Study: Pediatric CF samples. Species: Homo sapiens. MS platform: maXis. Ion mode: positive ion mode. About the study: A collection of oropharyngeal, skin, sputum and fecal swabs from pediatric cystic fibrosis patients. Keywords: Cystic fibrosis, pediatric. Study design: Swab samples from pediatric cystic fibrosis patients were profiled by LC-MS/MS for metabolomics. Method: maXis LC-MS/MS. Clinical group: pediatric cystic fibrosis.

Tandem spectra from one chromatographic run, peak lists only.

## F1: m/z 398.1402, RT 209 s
mass=98.9762, height=20
mass=167.0706, height=23
mass=177.0069, height=44
mass=189.0924, height=21
mass=213.0461, height=18
mass=223.0939, height=18
mass=231.0532, height=43
mass=249.0646, height=100
mass=249.1108, height=76
mass=320.1039, height=41

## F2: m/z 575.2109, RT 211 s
mass=181.0404, height=12
mass=235.0655, height=11
mass=241.0868, height=11
mass=261.1058, height=22
mass=337.1012, height=100
mass=338.1112, height=25
mass=365.1324, height=98
mass=366.1398, height=19
mass=572.3178, height=26
mass=575.2040, height=94

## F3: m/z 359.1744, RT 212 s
mass=105.0331, height=100
mass=151.0393, height=6
mass=163.0520, height=7
mass=163.0752, height=27
mass=164.0804, height=13
mass=181.0516, height=34
mass=197.0816, height=7
mass=243.0876, height=6
mass=313.0901, height=6
mass=323.2364, height=8

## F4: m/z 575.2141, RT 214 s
mass=103.0379, height=18
mass=233.0795, height=19
mass=261.1128, height=32
mass=267.0489, height=10
mass=337.1043, height=75
mass=338.1040, height=14
mass=365.1315, height=100
mass=366.1348, height=24
mass=367.1414, height=9
mass=575.2120, height=39

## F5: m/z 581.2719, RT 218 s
mass=267.1558, height=100
mass=268.1579, height=14
mass=337.1054, height=10
mass=338.1049, height=3

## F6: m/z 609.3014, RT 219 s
mass=267.1558, height=100
mass=268.1593, height=11
mass=269.1628, height=2
mass=295.1465, height=3
mass=337.1035, height=2
mass=365.1330, height=16
mass=367.2050, height=4

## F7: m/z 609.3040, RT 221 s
mass=160.0437, height=4
mass=181.0497, height=3
mass=267.1559, height=100
mass=268.1589, height=21
mass=293.1318, height=6
mass=295.1429, height=3
mass=337.1040, height=8
mass=338.1066, height=4
mass=365.1333, height=22
mass=366.1411, height=8

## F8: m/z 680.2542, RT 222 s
mass=151.0347, height=2
mass=181.0503, height=4
mass=337.1042, height=47
mass=338.1071, height=9
mass=365.1344, height=100
mass=366.1387, height=25
mass=367.1458, height=3

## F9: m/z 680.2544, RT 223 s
mass=337.1044, height=44
mass=338.1049, height=8
mass=365.1353, height=100
mass=366.1374, height=23
mass=367.1380, height=3

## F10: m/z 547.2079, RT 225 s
mass=149.0951, height=6
mass=181.0503, height=8
mass=233.0733, height=4
mass=234.0788, height=4
mass=305.1359, height=7
mass=309.1672, height=6
mass=321.1264, height=5
mass=337.1018, height=100
mass=338.1084, height=19
mass=547.2121, height=29

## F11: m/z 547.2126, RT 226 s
mass=137.0588, height=9
mass=233.0763, height=20
mass=235.0909, height=4
mass=285.1239, height=7
mass=307.1477, height=9
mass=308.1519, height=4
mass=337.1043, height=100
mass=338.1030, height=21
mass=545.2743, height=5
mass=547.2142, height=80

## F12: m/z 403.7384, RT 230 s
mass=133.0862, height=92
mass=147.1190, height=80
mass=151.0403, height=86
mass=163.0770, height=98
mass=167.0694, height=80
mass=177.1179, height=100
mass=179.0708, height=95
mass=191.0895, height=78
mass=263.0827, height=76
mass=370.1589, height=72

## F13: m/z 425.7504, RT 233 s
mass=89.0606, height=31
mass=131.0502, height=21
mass=133.0875, height=100
mass=177.1089, height=88
mass=191.0720, height=20
mass=209.0791, height=39
mass=227.1031, height=30
mass=307.1512, height=27
mass=323.1191, height=21
mass=423.2372, height=22

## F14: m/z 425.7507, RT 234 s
mass=133.0821, height=65
mass=167.0719, height=71
mass=177.1082, height=81
mass=180.9880, height=68
mass=195.1260, height=78
mass=209.0819, height=75
mass=237.1232, height=75
mass=325.0941, height=100
mass=367.1398, height=68
mass=405.2162, height=68

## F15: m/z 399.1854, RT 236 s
mass=193.0686, height=20
mass=211.0855, height=47
mass=229.0922, height=96
mass=230.0940, height=28
mass=231.0895, height=15
mass=247.1009, height=100
mass=248.1035, height=12
mass=249.0999, height=13
mass=381.1742, height=18
mass=399.1875, height=17

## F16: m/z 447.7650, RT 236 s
mass=133.0871, height=100
mass=155.1023, height=23
mass=177.1098, height=64
mass=211.0922, height=32
mass=227.0622, height=34
mass=261.1079, height=60
mass=263.0822, height=46
mass=389.1465, height=41
mass=415.1716, height=36
mass=445.2234, height=24

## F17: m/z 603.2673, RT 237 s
mass=227.0582, height=10
mass=245.0688, height=25
mass=246.0730, height=2
mass=263.0789, height=65
mass=264.0824, height=7
mass=281.0911, height=7
mass=415.1624, height=100
mass=416.1657, height=21
mass=417.1668, height=3
mass=433.1739, height=7

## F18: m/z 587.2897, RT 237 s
mass=229.0899, height=4
mass=247.1018, height=12
mass=248.1031, height=3
mass=381.1732, height=16
mass=382.1776, height=4
mass=383.1698, height=2
mass=399.1848, height=100
mass=400.1887, height=32
mass=401.1855, height=16

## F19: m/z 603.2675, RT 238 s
mass=227.0580, height=12
mass=245.0686, height=35
mass=263.0792, height=90
mass=264.0817, height=10
mass=281.0890, height=7
mass=337.1076, height=5
mass=415.1622, height=100
mass=416.1655, height=24
mass=417.1646, height=3
mass=433.1763, height=7

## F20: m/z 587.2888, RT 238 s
mass=247.0986, height=26
mass=263.0802, height=21
mass=337.0990, height=23
mass=365.1273, height=14
mass=381.1767, height=25
mass=382.1821, height=8
mass=399.1865, height=100
mass=400.1858, height=62
mass=401.1816, height=23
mass=415.1704, height=19

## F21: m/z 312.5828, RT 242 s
mass=105.0337, height=44
mass=127.0765, height=4
mass=149.0586, height=100
mass=160.9913, height=7
mass=178.9961, height=5
mass=181.0485, height=31
mass=197.0103, height=5
mass=215.0233, height=17
mass=259.0504, height=4
mass=267.0591, height=5

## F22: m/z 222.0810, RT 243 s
mass=105.0329, height=81
mass=147.0511, height=12
mass=149.0600, height=20
mass=163.0208, height=15
mass=181.0343, height=34
mass=199.0446, height=100
mass=200.0453, height=30
mass=201.0397, height=16
mass=207.0440, height=10
mass=215.0245, height=12

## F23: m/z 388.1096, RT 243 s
mass=105.0341, height=35
mass=149.0586, height=24
mass=181.0483, height=100
mass=185.0814, height=14
mass=197.0116, height=30
mass=215.0211, height=50
mass=267.0542, height=53
mass=282.0824, height=56
mass=285.0645, height=54
mass=311.0785, height=12

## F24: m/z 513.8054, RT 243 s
mass=133.0868, height=22
mass=177.1127, height=40
mass=181.0471, height=36
mass=182.0499, height=19
mass=233.0768, height=100
mass=283.1747, height=11
mass=305.1345, height=27
mass=312.1068, height=17
mass=511.1376, height=12
mass=512.1341, height=12

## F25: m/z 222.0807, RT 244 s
mass=105.0338, height=66
mass=147.0468, height=9
mass=149.0588, height=13
mass=163.0226, height=6
mass=181.0337, height=28
mass=183.0315, height=6
mass=199.0449, height=100
mass=200.0458, height=28
mass=201.0429, height=14
mass=207.0490, height=13

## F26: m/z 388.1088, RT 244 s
mass=105.0341, height=48
mass=149.0589, height=34
mass=181.0473, height=18
mass=215.0218, height=26
mass=249.0433, height=10
mass=267.0517, height=44
mass=282.0830, height=100
mass=283.0865, height=15
mass=285.0639, height=80
mass=371.0817, height=11

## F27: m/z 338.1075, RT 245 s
mass=105.0335, height=43
mass=149.0611, height=19
mass=160.9921, height=24
mass=163.0256, height=18
mass=179.0001, height=18
mass=197.0099, height=33
mass=215.0222, height=100
mass=216.0256, height=13
mass=267.0527, height=18
mass=285.0668, height=23

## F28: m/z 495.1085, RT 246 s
mass=151.0391, height=31
mass=179.0037, height=13
mass=181.0492, height=54
mass=197.0092, height=33
mass=215.0238, height=68
mass=249.0436, height=27
mass=267.0528, height=79
mass=285.0638, height=100
mass=303.0294, height=24
mass=305.0251, height=13

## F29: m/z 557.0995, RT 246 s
mass=181.0529, height=8
mass=215.0202, height=17
mass=267.0478, height=12
mass=285.0635, height=65
mass=286.0705, height=8
mass=347.0094, height=67
mass=349.1694, height=14
mass=365.0188, height=100
mass=366.0219, height=14
mass=367.0177, height=9

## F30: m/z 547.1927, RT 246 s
mass=181.0474, height=3
mass=233.0780, height=12
mass=234.0808, height=2
mass=335.1799, height=3
mass=337.1030, height=100
mass=338.1081, height=21
mass=339.1063, height=2
